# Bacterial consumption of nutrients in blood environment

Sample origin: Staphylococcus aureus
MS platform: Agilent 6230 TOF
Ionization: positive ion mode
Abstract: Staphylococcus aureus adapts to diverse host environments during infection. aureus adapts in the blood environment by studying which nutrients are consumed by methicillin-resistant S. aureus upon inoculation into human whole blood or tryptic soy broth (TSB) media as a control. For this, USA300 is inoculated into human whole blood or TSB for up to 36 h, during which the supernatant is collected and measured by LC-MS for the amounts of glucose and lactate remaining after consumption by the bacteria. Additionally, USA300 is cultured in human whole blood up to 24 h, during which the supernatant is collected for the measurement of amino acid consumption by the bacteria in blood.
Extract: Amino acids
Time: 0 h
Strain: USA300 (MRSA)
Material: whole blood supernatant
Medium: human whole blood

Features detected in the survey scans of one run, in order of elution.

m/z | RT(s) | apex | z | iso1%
232.102 | 1287 | 1.5e4 | - | -
287.091 | 1287 | 1.3e4 | - | -
281.132 | 1287 | 1.2e4 | - | -
113.047 | 1287 | 9.3e3 | - | -
294.012 | 1287 | 8.1e3 | - | -
280.161 | 1288 | 1.1e4 | - | -
315.024 | 1288 | 8.5e3 | - | -
297.154 | 1289 | 1.3e4 | - | -
291.104 | 1289 | 1.1e4 | - | -
205.061 | 1291 | 1.7e4 | - | -
293.132 | 1292 | 2.6e4 | - | -
159.007 | 1292 | 1.7e4 | - | -
337.057 | 1292 | 9.8e3 | - | -
219.135 | 1292 | 8.6e3 | - | -
84.994 | 1293 | 1.5e4 | - | -
170.075 | 1293 | 1.4e4 | - | -
303.092 | 1294 | 1.3e4 | - | -
288.113 | 1294 | 1.3e4 | - | -
280.164 | 1294 | 1.0e4 | - | -
312.151 | 1296 | 1.0e4 | - | -
212.106 | 1296 | 8.6e3 | - | -
216.082 | 1297 | 8.8e3 | - | -
189.064 | 1297 | 8.1e3 | - | -
248.087 | 1299 | 1.4e4 | - | -
285.111 | 1300 | 1.3e4 | - | -
142.068 | 1300 | 1.2e4 | - | -
277.133 | 1302 | 1.3e4 | - | -
219.127 | 1302 | 8.8e3 | - | -
266.112 | 1303 | 8.7e3 | - | -
325.157 | 1303 | 8.6e3 | - | -
352.956 | 1303 | 8.4e3 | - | -
394.992 | 1304 | 9.7e3 | - | -
273.079 | 1304 | 8.9e3 | - | -
200.006 | 1305 | 1.5e4 | - | -
272.105 | 1305 | 1.0e4 | - | -
413.227 | 1305 | 8.8e3 | - | -
171.087 | 1306 | 1.7e4 | - | -
323.158 | 1306 | 1.1e4 | - | -
322.184 | 1308 | 1.8e4 | - | -
233.080 | 1308 | 1.4e4 | - | -
240.125 | 1308 | 9.9e3 | - | -
235.110 | 1309 | 1.4e4 | - | -
263.094 | 1310 | 1.8e4 | - | -
104.060 | 1310 | 8.7e3 | - | -
127.044 | 1311 | 3.9e4 | - | -
254.114 | 1311 | 9.6e3 | - | -
246.123 | 1312 | 1.5e4 | - | -
311.031 | 1312 | 1.3e4 | - | -
200.030 | 1313 | 1.4e4 | - | -
215.119 | 1314 | 2.4e4 | - | -
297.161 | 1314 | 1.2e4 | - | -
337.056 | 1314 | 1.0e4 | - | -
113.049 | 1314 | 8.9e3 | - | -
192.076 | 1315 | 1.3e4 | - | -
315.030 | 1316 | 9.4e3 | - | -
325.161 | 1317 | 8.8e3 | - | -
276.086 | 1317 | 8.8e3 | - | -
224.108 | 1318 | 8.0e3 | - | -
322.189 | 1319 | 1.9e4 | - | -
232.106 | 1319 | 1.6e4 | - | -
319.141 | 1319 | 9.6e3 | - | -
297.152 | 1320 | 1.2e4 | - | -
248.092 | 1321 | 1.3e4 | - | -
337.049 | 1321 | 9.6e3 | - | -
182.105 | 1322 | 2.7e4 | - | -
203.062 | 1322 | 2.1e4 | - | -
171.090 | 1322 | 2.0e4 | - | -
233.080 | 1322 | 1.6e4 | - | -
287.093 | 1322 | 1.4e4 | - | -
327.146 | 1322 | 1.4e4 | - | -
288.114 | 1322 | 1.3e4 | - | -
212.104 | 1322 | 1.0e4 | - | -
329.158 | 1322 | 8.4e3 | - | -
362.978 | 1322 | 7.9e3 | - | -
254.114 | 1323 | 9.8e3 | - | -
325.163 | 1323 | 7.8e3 | - | -
236.110 | 1324 | 9.7e3 | - | -
268.124 | 1325 | 1.1e4 | - | -
302.972 | 1325 | 9.2e3 | - | -
229.055 | 1327 | 1.5e4 | - | -
352.954 | 1327 | 8.5e3 | - | -
291.102 | 1328 | 1.1e4 | - | -
254.120 | 1328 | 9.2e3 | - | -
295.206 | 1329 | 2.3e4 | - | -
232.102 | 1330 | 1.5e4 | - | -
266.112 | 1330 | 8.0e3 | - | -
276.214 | 1330 | 7.9e3 | - | -
189.063 | 1331 | 8.3e3 | - | -
322.190 | 1332 | 2.0e4 | - | -
159.010 | 1332 | 1.7e4 | - | -
246.125 | 1332 | 1.5e4 | - | -
337.055 | 1332 | 9.7e3 | - | -
224.104 | 1332 | 8.3e3 | - | -
132.085 | 1333 | 3.3e4 | - | -
127.068 | 1333 | 3.3e4 | - | -
229.121 | 1333 | 2.0e4 | - | -
270.114 | 1333 | 1.5e4 | - | -
335.035 | 1333 | 1.1e4 | - | -
144.118 | 1334 | 1.8e4 | - | -
307.128 | 1334 | 1.4e4 | - | -
262.097 | 1334 | 1.3e4 | - | -
192.079 | 1334 | 1.2e4 | - | -
272.103 | 1334 | 1.1e4 | - | -
113.047 | 1334 | 9.0e3 | - | -
127.044 | 1335 | 3.9e4 | - | -
223.100 | 1335 | 2.0e4 | - | -
232.106 | 1336 | 1.4e4 | - | -
313.160 | 1336 | 1.0e4 | - | -
205.059 | 1337 | 1.7e4 | - | -
172.030 | 1337 | 1.3e4 | - | -
325.158 | 1337 | 8.7e3 | - | -
263.090 | 1338 | 2.0e4 | - | -
279.130 | 1338 | 1.5e4 | - | -
278.205 | 1339 | 2.3e4 | - | -
281.137 | 1339 | 1.3e4 | - | -
319.140 | 1339 | 9.0e3 | - | -
182.107 | 1340 | 2.7e4 | - | -
313.163 | 1340 | 1.1e4 | - | -
232.151 | 1340 | 8.5e3 | - | -
272.101 | 1341 | 1.0e4 | - | -
212.103 | 1341 | 8.8e3 | - | -
167.074 | 1342 | 2.1e4 | - | -
268.127 | 1342 | 9.5e3 | - | -
213.103 | 1343 | 1.8e4 | - | -
179.539 | 1343 | 1.0e4 | - | -
315.030 | 1343 | 1.0e4 | - | -
254.111 | 1343 | 9.6e3 | - | -
280.159 | 1344 | 1.1e4 | - | -
352.956 | 1344 | 8.6e3 | - | -
223.104 | 1345 | 2.2e4 | - | -
188.059 | 1345 | 1.8e4 | - | -
170.078 | 1345 | 1.5e4 | - | -
272.104 | 1345 | 1.1e4 | - | -
219.126 | 1345 | 8.0e3 | - | -
182.990 | 1346 | 1.5e4 | - | -
142.069 | 1346 | 1.1e4 | - | -
262.094 | 1347 | 1.2e4 | - | -
254.115 | 1348 | 9.9e3 | - | -
279.133 | 1349 | 1.5e4 | - | -
288.115 | 1349 | 1.2e4 | - | -
337.055 | 1349 | 9.5e3 | - | -
233.080 | 1350 | 1.5e4 | - | -
294.012 | 1350 | 8.3e3 | - | -
322.188 | 1351 | 1.9e4 | - | -
394.995 | 1351 | 9.6e3 | - | -
399.243 | 1351 | 8.9e3 | - | -
179.542 | 1352 | 1.1e4 | - | -
280.163 | 1352 | 1.0e4 | - | -
224.108 | 1353 | 9.4e3 | - | -
200.030 | 1354 | 1.4e4 | - | -
248.080 | 1354 | 1.3e4 | - | -
309.141 | 1355 | 1.5e4 | - | -
276.091 | 1355 | 9.3e3 | - | -
291.106 | 1357 | 1.2e4 | - | -
305.118 | 1359 | 1.4e4 | - | -
262.091 | 1359 | 1.1e4 | - | -
236.121 | 1359 | 1.1e4 | - | -
147.002 | 1359 | 7.9e3 | - | -
254.119 | 1360 | 9.8e3 | - | -
142.070 | 1361 | 1.2e4 | - | -
315.024 | 1361 | 9.2e3 | - | -
293.134 | 1362 | 3.0e4 | - | -
171.089 | 1362 | 2.0e4 | - | -
76.037 | 1362 | 1.8e4 | - | -
232.102 | 1362 | 1.6e4 | - | -
291.103 | 1362 | 1.2e4 | - | -
176.043 | 1362 | 1.0e4 | - | -
272.100 | 1363 | 1.1e4 | - | -
199.088 | 1363 | 1.0e4 | - | -
219.138 | 1364 | 8.1e3 | - | -
235.115 | 1365 | 1.5e4 | - | -
296.156 | 1365 | 9.9e3 | - | -
273.081 | 1365 | 9.5e3 | - | -
104.059 | 1365 | 9.3e3 | - | -
233.083 | 1366 | 1.6e4 | - | -
127.044 | 1368 | 4.1e4 | - | -
200.034 | 1368 | 1.4e4 | - | -
232.151 | 1368 | 8.9e3 | - | -
216.089 | 1368 | 8.5e3 | - | -
127.032 | 1369 | 3.8e4 | - | -
246.123 | 1369 | 1.5e4 | - | -
337.056 | 1369 | 1.0e4 | - | -
278.204 | 1370 | 2.2e4 | - | -
413.226 | 1370 | 9.4e3 | - | -
127.069 | 1371 | 3.4e4 | - | -
232.107 | 1371 | 1.5e4 | - | -
315.031 | 1372 | 8.7e3 | - | -
288.113 | 1373 | 1.2e4 | - | -
262.095 | 1374 | 1.3e4 | - | -
189.066 | 1375 | 8.4e3 | - | -
381.207 | 1376 | 8.3e3 | - | -
159.008 | 1377 | 1.6e4 | - | -
281.139 | 1377 | 1.2e4 | - | -
327.146 | 1377 | 1.2e4 | - | -
200.029 | 1378 | 1.4e4 | - | -
307.129 | 1378 | 1.3e4 | - | -
313.161 | 1378 | 1.1e4 | - | -
327.075 | 1378 | 1.0e4 | - | -
296.158 | 1378 | 9.9e3 | - | -
182.104 | 1379 | 2.6e4 | - | -
